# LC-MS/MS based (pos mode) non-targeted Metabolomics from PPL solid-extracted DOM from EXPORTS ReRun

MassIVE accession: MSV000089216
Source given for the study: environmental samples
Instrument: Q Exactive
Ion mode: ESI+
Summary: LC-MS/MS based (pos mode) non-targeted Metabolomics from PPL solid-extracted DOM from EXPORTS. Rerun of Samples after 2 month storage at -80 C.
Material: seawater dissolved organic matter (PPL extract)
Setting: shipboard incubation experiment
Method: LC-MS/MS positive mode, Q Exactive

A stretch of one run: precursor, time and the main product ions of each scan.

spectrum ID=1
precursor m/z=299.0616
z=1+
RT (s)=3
| Mass | abundance (%) |
| ---: | ---: |
| 73.0475 | 30 |
| 91.0579 | 20 |
| 149.8880 | 19 |
| 220.2449 | 53 |
| 268.9964 | 27 |
| 283.0303 | 21 |
| 285.0271 | 100 |
| 299.0614 | 93 |
$$$$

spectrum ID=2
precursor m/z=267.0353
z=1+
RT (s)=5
| Mass | abundance (%) |
| ---: | ---: |
| 73.0475 | 92 |
| 91.0578 | 100 |
| 123.0360 | 9 |
| 179.1664 | 10 |
| 218.9972 | 47 |
| 227.0206 | 12 |
| 229.0014 | 31 |
| 252.9835 | 16 |
| 265.0201 | 25 |
| 267.0327 | 20 |
$$$$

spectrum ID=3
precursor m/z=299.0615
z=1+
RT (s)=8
| Mass | abundance (%) |
| ---: | ---: |
| 57.9759 | 14 |
| 73.0471 | 18 |
| 162.1823 | 14 |
| 203.0411 | 14 |
| 251.0258 | 18 |
| 268.9957 | 38 |
| 283.0302 | 32 |
| 285.0294 | 91 |
| 299.0629 | 100 |
$$$$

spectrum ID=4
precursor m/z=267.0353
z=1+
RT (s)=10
| Mass | abundance (%) |
| ---: | ---: |
| 73.0474 | 100 |
| 91.0579 | 98 |
| 100.1232 | 11 |
| 222.8701 | 21 |
| 222.8916 | 17 |
| 229.0007 | 36 |
| 247.1459 | 11 |
| 252.9825 | 36 |
| 265.0186 | 21 |
| 267.0322 | 24 |
$$$$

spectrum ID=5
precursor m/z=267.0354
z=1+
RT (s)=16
| Mass | abundance (%) |
| ---: | ---: |
| 73.0474 | 92 |
| 91.0581 | 100 |
| 138.9469 | 10 |
| 164.8687 | 10 |
| 217.9999 | 20 |
| 218.0256 | 57 |
| 229.0009 | 30 |
| 252.9835 | 29 |
| 265.0200 | 26 |
| 267.0329 | 26 |
$$$$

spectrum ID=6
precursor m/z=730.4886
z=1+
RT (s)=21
| Mass | abundance (%) |
| ---: | ---: |
| 74.0970 | 100 |
| 147.1856 | 14 |
| 183.1623 | 94 |
| 185.1588 | 19 |
| 216.9964 | 14 |
| 292.2264 | 5 |
| 303.3385 | 3 |
$$$$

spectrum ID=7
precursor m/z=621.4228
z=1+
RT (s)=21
| Mass | abundance (%) |
| ---: | ---: |
| 74.0970 | 100 |
| 147.1859 | 11 |
| 183.1622 | 50 |
| 185.1593 | 13 |
$$$$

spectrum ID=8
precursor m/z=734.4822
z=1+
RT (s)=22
| Mass | abundance (%) |
| ---: | ---: |
| 74.0970 | 100 |
| 147.1853 | 15 |
| 183.1621 | 53 |
| 185.1590 | 56 |
| 303.3334 | 10 |
| 380.4501 | 4 |
$$$$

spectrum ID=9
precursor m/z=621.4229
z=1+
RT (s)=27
| Mass | abundance (%) |
| ---: | ---: |
| 74.0971 | 100 |
| 147.1857 | 10 |
| 183.1624 | 61 |
| 185.1595 | 15 |
| 217.2353 | 14 |
| 217.2610 | 3 |
| 303.3306 | 4 |
$$$$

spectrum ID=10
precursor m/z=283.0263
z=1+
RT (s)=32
| Mass | abundance (%) |
| ---: | ---: |
| 186.0613 | 4 |
| 187.0629 | 6 |
| 190.9887 | 13 |
| 200.9730 | 9 |
| 218.9837 | 100 |
| 219.9851 | 17 |
| 232.0156 | 17 |
| 236.9575 | 3 |
| 259.9645 | 6 |
| 260.0103 | 14 |
$$$$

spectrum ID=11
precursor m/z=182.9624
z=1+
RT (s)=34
| Mass | abundance (%) |
| ---: | ---: |
| 98.9782 | 8 |
| 116.9886 | 19 |
| 126.9728 | 4 |
| 134.9990 | 56 |
| 144.9833 | 13 |
| 153.0095 | 34 |
| 160.0822 | 4 |
| 162.9938 | 100 |
| 172.9782 | 11 |
$$$$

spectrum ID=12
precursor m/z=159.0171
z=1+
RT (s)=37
| Mass | abundance (%) |
| ---: | ---: |
| 58.9541 | 12 |
| 99.9803 | 21 |
| 117.9907 | 81 |
| 136.0011 | 100 |
| 154.0117 | 10 |
| 159.0170 | 4 |
$$$$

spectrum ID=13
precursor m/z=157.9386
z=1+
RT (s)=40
| Mass | abundance (%) |
| ---: | ---: |
| 58.0658 | 4 |
| 64.0164 | 100 |
| 72.0812 | 5 |
| 84.9601 | 11 |
| 113.0598 | 4 |
$$$$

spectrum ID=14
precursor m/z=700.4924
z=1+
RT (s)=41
| Mass | abundance (%) |
| ---: | ---: |
| 80.9484 | 100 |
| 82.9455 | 26 |
| 96.9221 | 15 |
| 98.9194 | 8 |
| 196.8654 | 6 |
| 256.8206 | 9 |
| 290.7877 | 9 |
| 292.7840 | 24 |
| 303.3385 | 13 |
| 350.7432 | 10 |
$$$$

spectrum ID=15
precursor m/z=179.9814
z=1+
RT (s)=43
| Mass | abundance (%) |
| ---: | ---: |
| 82.0144 | 32 |
| 100.0248 | 100 |
| 118.0352 | 52 |
| 174.9753 | 5 |
| 179.9811 | 28 |
$$$$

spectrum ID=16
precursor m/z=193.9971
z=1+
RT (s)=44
| Mass | abundance (%) |
| ---: | ---: |
| 82.0144 | 34 |
| 100.0248 | 100 |
| 113.9633 | 10 |
| 118.0353 | 48 |
| 131.9744 | 8 |
| 135.0438 | 13 |
| 149.0600 | 7 |
| 163.9860 | 6 |
| 179.9817 | 45 |
| 188.9914 | 12 |
$$$$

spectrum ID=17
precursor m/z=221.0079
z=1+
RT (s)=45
| Mass | abundance (%) |
| ---: | ---: |
| 73.0473 | 4 |
| 82.0143 | 20 |
| 91.0576 | 6 |
| 100.0248 | 44 |
| 118.0352 | 21 |
| 136.0452 | 4 |
| 179.9812 | 51 |
| 197.9918 | 100 |
| 216.0029 | 6 |
| 221.0075 | 3 |
$$$$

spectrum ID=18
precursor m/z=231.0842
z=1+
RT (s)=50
| Mass | abundance (%) |
| ---: | ---: |
| 58.0657 | 4 |
| 60.0814 | 4 |
| 64.0163 | 4 |
| 80.9482 | 6 |
| 97.0763 | 4 |
| 100.0762 | 4 |
| 213.1230 | 4 |
| 214.1225 | 7 |
| 221.8630 | 6 |
| 231.0831 | 100 |
$$$$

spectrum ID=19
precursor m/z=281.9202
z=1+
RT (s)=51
| Mass | abundance (%) |
| ---: | ---: |
| 64.0164 | 100 |
| 71.9096 | 4 |
| 73.9383 | 4 |
| 74.0969 | 17 |
| 192.0995 | 4 |
| 194.1180 | 4 |
| 201.9625 | 6 |
| 222.1132 | 5 |
| 264.1586 | 6 |
$$$$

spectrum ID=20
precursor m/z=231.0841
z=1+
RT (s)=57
| Mass | abundance (%) |
| ---: | ---: |
| 74.0607 | 12 |
| 84.0451 | 9 |
| 88.0400 | 10 |
| 126.0548 | 13 |
| 139.0500 | 9 |
| 171.0766 | 8 |
| 171.1155 | 8 |
| 181.0609 | 13 |
| 186.1280 | 8 |
| 231.0831 | 100 |
$$$$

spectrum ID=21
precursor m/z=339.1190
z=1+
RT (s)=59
| Mass | abundance (%) |
| ---: | ---: |
| 74.0968 | 31 |
| 164.9197 | 17 |
| 259.0688 | 12 |
| 274.8985 | 23 |
| 275.1003 | 20 |
| 293.1123 | 25 |
| 303.0954 | 17 |
| 321.1073 | 54 |
| 321.1468 | 19 |
| 339.1171 | 100 |
$$$$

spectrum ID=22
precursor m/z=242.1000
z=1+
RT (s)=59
| Mass | abundance (%) |
| ---: | ---: |
| 60.0563 | 10 |
| 162.0910 | 6 |
| 182.1181 | 11 |
| 182.1537 | 7 |
| 218.9830 | 15 |
| 222.0132 | 8 |
| 222.0334 | 9 |
| 224.1418 | 7 |
| 224.1647 | 14 |
| 242.0977 | 100 |
$$$$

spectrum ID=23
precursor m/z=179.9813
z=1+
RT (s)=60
| Mass | abundance (%) |
| ---: | ---: |
| 82.0143 | 31 |
| 100.0247 | 100 |
| 118.0351 | 54 |
| 121.0648 | 3 |
| 134.0961 | 5 |
| 162.0912 | 22 |
| 174.9759 | 6 |
| 179.9809 | 33 |
$$$$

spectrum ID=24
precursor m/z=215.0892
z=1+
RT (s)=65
| Mass | abundance (%) |
| ---: | ---: |
| 74.0969 | 16 |
| 83.0498 | 8 |
| 84.0447 | 9 |
| 110.0603 | 8 |
| 111.0442 | 9 |
| 112.0396 | 7 |
| 126.0553 | 7 |
| 170.0805 | 9 |
| 173.0920 | 13 |
| 215.0886 | 100 |
$$$$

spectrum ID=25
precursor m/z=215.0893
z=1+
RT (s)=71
| Mass | abundance (%) |
| ---: | ---: |
| 70.0658 | 7 |
| 72.0446 | 6 |
| 74.0970 | 16 |
| 83.0859 | 7 |
| 90.9479 | 7 |
| 116.0709 | 6 |
| 122.0612 | 7 |
| 139.0867 | 7 |
| 197.0927 | 16 |
| 215.0890 | 100 |
$$$$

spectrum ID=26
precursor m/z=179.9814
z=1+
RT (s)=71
| Mass | abundance (%) |
| ---: | ---: |
| 82.0143 | 37 |
| 100.0248 | 100 |
| 118.0352 | 47 |
| 134.0966 | 4 |
| 148.0754 | 8 |
| 152.0705 | 5 |
| 152.1072 | 3 |
| 162.0908 | 5 |
| 174.9751 | 3 |
| 179.9811 | 31 |
$$$$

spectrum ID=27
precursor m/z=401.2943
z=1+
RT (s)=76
| Mass | abundance (%) |
| ---: | ---: |
| 74.0971 | 100 |
| 81.0866 | 5 |
| 92.0114 | 5 |
| 221.9200 | 11 |
$$$$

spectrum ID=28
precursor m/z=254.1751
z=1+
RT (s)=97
| Mass | abundance (%) |
| ---: | ---: |
| 164.0708 | 3 |
| 194.0814 | 3 |
| 194.1534 | 4 |
| 208.0971 | 6 |
| 222.0772 | 5 |
| 236.0559 | 5 |
| 236.0923 | 7 |
| 236.1659 | 4 |
| 248.9140 | 3 |
| 254.1753 | 100 |
$$$$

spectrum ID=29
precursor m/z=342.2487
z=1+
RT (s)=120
| Mass | abundance (%) |
| ---: | ---: |
| 57.0706 | 6 |
| 74.0970 | 100 |
| 87.0443 | 4 |
| 147.0804 | 4 |
| 175.0749 | 4 |
| 192.0651 | 4 |
| 278.1023 | 9 |
| 296.1140 | 6 |
| 306.0988 | 5 |
| 324.1069 | 7 |
$$$$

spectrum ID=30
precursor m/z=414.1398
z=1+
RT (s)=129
| Mass | abundance (%) |
| ---: | ---: |
| 57.0706 | 11 |
| 74.0970 | 100 |
| 218.9955 | 9 |
| 219.0211 | 12 |
| 283.9333 | 5 |
| 287.1261 | 5 |
| 303.3241 | 5 |
| 333.0952 | 6 |
| 372.3435 | 4 |
| 379.1002 | 7 |
$$$$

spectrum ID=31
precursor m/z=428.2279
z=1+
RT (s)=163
| Mass | abundance (%) |
| ---: | ---: |
| 57.0707 | 11 |
| 74.0970 | 100 |
| 219.1012 | 10 |
$$$$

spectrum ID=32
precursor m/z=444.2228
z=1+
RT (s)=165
| Mass | abundance (%) |
| ---: | ---: |
| 57.0706 | 10 |
| 74.0970 | 100 |
| 210.1494 | 11 |
| 227.1763 | 3 |
| 337.2118 | 4 |
| 354.2377 | 5 |
| 363.1068 | 5 |
$$$$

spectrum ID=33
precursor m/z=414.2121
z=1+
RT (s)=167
| Mass | abundance (%) |
| ---: | ---: |
| 57.0706 | 11 |
| 74.0970 | 100 |
| 83.0497 | 3 |
| 219.0625 | 10 |
| 315.1218 | 3 |
| 333.0951 | 3 |
| 379.0968 | 3 |
$$$$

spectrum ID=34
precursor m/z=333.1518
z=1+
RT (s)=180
| Mass | abundance (%) |
| ---: | ---: |
| 74.0967 | 10 |
| 171.0801 | 7 |
| 199.1107 | 6 |
| 213.0897 | 8 |
| 227.1056 | 6 |
| 269.1165 | 5 |
| 287.0913 | 6 |
| 287.1294 | 7 |
| 315.1271 | 6 |
| 333.1485 | 100 |
$$$$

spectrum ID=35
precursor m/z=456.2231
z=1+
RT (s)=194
| Mass | abundance (%) |
| ---: | ---: |
| 57.0706 | 14 |
| 74.0970 | 100 |
$$$$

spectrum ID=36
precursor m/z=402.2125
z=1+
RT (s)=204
| Mass | abundance (%) |
| ---: | ---: |
| 57.0706 | 8 |
| 74.0971 | 100 |
| 217.9642 | 14 |
| 229.0863 | 3 |
| 303.3317 | 3 |
| 321.0966 | 4 |
| 349.1296 | 3 |
| 367.1400 | 4 |
$$$$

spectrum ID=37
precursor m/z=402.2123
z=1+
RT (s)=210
| Mass | abundance (%) |
| ---: | ---: |
| 57.0707 | 11 |
| 74.0971 | 100 |
| 218.7561 | 6 |
| 303.1210 | 4 |
| 321.1333 | 3 |
$$$$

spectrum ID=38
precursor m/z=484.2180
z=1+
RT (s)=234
| Mass | abundance (%) |
| ---: | ---: |
| 57.0706 | 11 |
| 74.0971 | 100 |
| 217.0969 | 16 |
| 303.3269 | 4 |
$$$$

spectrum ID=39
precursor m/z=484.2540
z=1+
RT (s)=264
| Mass | abundance (%) |
| ---: | ---: |
| 57.0706 | 11 |
| 74.0970 | 100 |
| 218.0648 | 12 |
| 303.3372 | 3 |
$$$$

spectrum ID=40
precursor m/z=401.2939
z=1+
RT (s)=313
| Mass | abundance (%) |
| ---: | ---: |
| 57.0705 | 4 |
| 74.0970 | 100 |
| 75.1002 | 8 |
| 123.0807 | 4 |
| 147.1857 | 4 |
| 159.0799 | 4 |
| 183.1620 | 7 |
| 219.8103 | 11 |
| 337.1450 | 4 |
| 355.1501 | 4 |
$$$$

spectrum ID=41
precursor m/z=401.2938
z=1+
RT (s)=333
| Mass | abundance (%) |
| ---: | ---: |
| 57.0704 | 4 |
| 74.0970 | 100 |
| 75.1001 | 5 |
| 105.0692 | 3 |
| 109.0649 | 4 |
| 119.0863 | 4 |
| 135.0803 | 4 |
| 183.1618 | 10 |
| 253.1224 | 3 |
| 309.1473 | 5 |
$$$$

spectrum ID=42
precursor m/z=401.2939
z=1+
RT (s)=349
| Mass | abundance (%) |
| ---: | ---: |
| 57.0706 | 5 |
| 74.0970 | 100 |
| 75.1002 | 4 |
| 119.0859 | 4 |
| 183.1616 | 10 |
| 187.1102 | 4 |
| 199.1113 | 3 |
| 223.9523 | 5 |
| 327.1580 | 3 |
| 383.1879 | 3 |
$$$$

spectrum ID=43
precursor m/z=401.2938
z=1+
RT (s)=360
| Mass | abundance (%) |
| ---: | ---: |
| 74.0970 | 100 |
| 131.0855 | 3 |
| 147.1861 | 3 |
| 183.1621 | 10 |
| 218.9437 | 10 |
| 355.1508 | 4 |
$$$$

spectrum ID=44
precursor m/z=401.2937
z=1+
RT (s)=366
| Mass | abundance (%) |
| ---: | ---: |
| 57.0706 | 4 |
| 74.0970 | 100 |
| 107.0855 | 3 |
| 147.1855 | 5 |
| 159.1169 | 3 |
| 183.1619 | 9 |
| 195.1185 | 3 |
| 217.9741 | 16 |
| 303.3253 | 4 |
$$$$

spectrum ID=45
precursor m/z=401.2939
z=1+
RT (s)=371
| Mass | abundance (%) |
| ---: | ---: |
| 57.0706 | 3 |
| 74.0971 | 100 |
| 75.1003 | 4 |
| 147.1856 | 4 |
| 183.1624 | 10 |
| 217.7762 | 16 |
| 267.1380 | 3 |
| 303.3242 | 3 |
$$$$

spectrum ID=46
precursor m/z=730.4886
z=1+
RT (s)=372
| Mass | abundance (%) |
| ---: | ---: |
| 66.0356 | 4 |
| 74.0970 | 100 |
| 147.1854 | 11 |
| 156.1578 | 4 |
| 183.1622 | 82 |
| 185.1590 | 19 |
| 230.9661 | 3 |
| 292.2278 | 5 |
| 309.7816 | 4 |
| 314.1048 | 4 |
$$$$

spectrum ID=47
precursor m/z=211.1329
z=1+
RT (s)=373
| Mass | abundance (%) |
| ---: | ---: |
| 71.0498 | 15 |
| 81.0705 | 8 |
| 107.0858 | 9 |
| 111.0445 | 20 |
| 123.0807 | 100 |
| 125.0963 | 17 |
| 151.1118 | 22 |
| 153.0910 | 80 |
| 165.1273 | 11 |
| 211.1316 | 76 |
$$$$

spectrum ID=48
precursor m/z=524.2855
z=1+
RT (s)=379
| Mass | abundance (%) |
| ---: | ---: |
| 57.0706 | 10 |
| 74.0970 | 100 |
| 303.3274 | 3 |
$$$$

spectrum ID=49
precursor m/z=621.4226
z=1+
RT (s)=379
| Mass | abundance (%) |
| ---: | ---: |
| 51.0624 | 3 |
| 57.0707 | 4 |
| 74.0970 | 100 |
| 147.0989 | 4 |
| 147.1859 | 8 |
| 183.1623 | 56 |
| 185.1595 | 11 |
| 296.9428 | 3 |
| 325.9005 | 3 |
| 390.2083 | 3 |
$$$$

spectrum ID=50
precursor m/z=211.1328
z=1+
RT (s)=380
| Mass | abundance (%) |
| ---: | ---: |
| 71.0496 | 18 |
| 95.0858 | 14 |
| 111.0443 | 20 |
| 123.0805 | 100 |
| 125.0962 | 16 |
| 151.1123 | 20 |
| 153.0910 | 78 |
| 165.1275 | 14 |
| 169.1017 | 13 |
| 211.1305 | 81 |
$$$$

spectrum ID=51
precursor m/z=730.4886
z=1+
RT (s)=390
| Mass | abundance (%) |
| ---: | ---: |
| 74.0970 | 100 |
| 147.1855 | 11 |
| 183.1623 | 80 |
| 185.1595 | 15 |
| 218.1439 | 9 |
| 218.1691 | 5 |
| 294.2274 | 4 |
| 651.5307 | 3 |
$$$$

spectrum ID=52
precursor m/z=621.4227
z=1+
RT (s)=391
| Mass | abundance (%) |
| ---: | ---: |
| 74.0971 | 100 |
| 147.1858 | 10 |
| 183.1623 | 44 |
| 185.1597 | 10 |
| 217.8671 | 12 |
| 303.3292 | 4 |
$$$$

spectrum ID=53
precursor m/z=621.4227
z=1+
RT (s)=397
| Mass | abundance (%) |
| ---: | ---: |
| 74.0970 | 100 |
| 147.1851 | 7 |
| 183.1622 | 50 |
| 185.1600 | 10 |
| 219.2000 | 6 |
| 219.2264 | 6 |
$$$$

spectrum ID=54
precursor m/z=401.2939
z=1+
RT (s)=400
| Mass | abundance (%) |
| ---: | ---: |
| 74.0970 | 100 |
| 147.1857 | 3 |
| 183.1626 | 11 |
| 217.8074 | 11 |
| 267.1391 | 3 |
$$$$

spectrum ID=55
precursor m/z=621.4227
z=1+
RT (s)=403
| Mass | abundance (%) |
| ---: | ---: |
| 74.0971 | 100 |
| 147.1858 | 10 |
| 183.1622 | 50 |
| 185.1593 | 12 |
| 303.3303 | 4 |
$$$$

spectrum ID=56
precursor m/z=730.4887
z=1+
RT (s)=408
| Mass | abundance (%) |
| ---: | ---: |
| 74.0971 | 100 |
| 147.1859 | 12 |
| 183.1625 | 73 |
| 185.1591 | 14 |
| 292.2264 | 6 |
$$$$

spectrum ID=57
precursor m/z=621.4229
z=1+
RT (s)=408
| Mass | abundance (%) |
| ---: | ---: |
| 74.0970 | 100 |
| 147.1857 | 6 |
| 183.1624 | 49 |
| 185.1593 | 14 |
| 303.3162 | 3 |
$$$$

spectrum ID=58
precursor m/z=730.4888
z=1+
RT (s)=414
| Mass | abundance (%) |
| ---: | ---: |
| 74.0970 | 100 |
| 147.1859 | 14 |
| 183.1623 | 86 |
| 185.1591 | 18 |
| 217.0553 | 21 |
| 292.2278 | 5 |
| 303.3189 | 4 |
$$$$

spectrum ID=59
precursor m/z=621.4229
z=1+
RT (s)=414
| Mass | abundance (%) |
| ---: | ---: |
| 74.0970 | 100 |
| 147.1858 | 12 |
| 183.1624 | 50 |
| 185.1595 | 12 |
| 218.1449 | 11 |
$$$$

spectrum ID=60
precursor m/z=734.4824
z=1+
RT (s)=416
| Mass | abundance (%) |
| ---: | ---: |
| 57.0706 | 4 |
| 65.9543 | 5 |
| 74.0971 | 100 |
| 147.1859 | 10 |
| 183.1620 | 45 |
| 185.1596 | 47 |
| 237.7357 | 5 |
| 529.3889 | 5 |
| 704.1022 | 5 |
$$$$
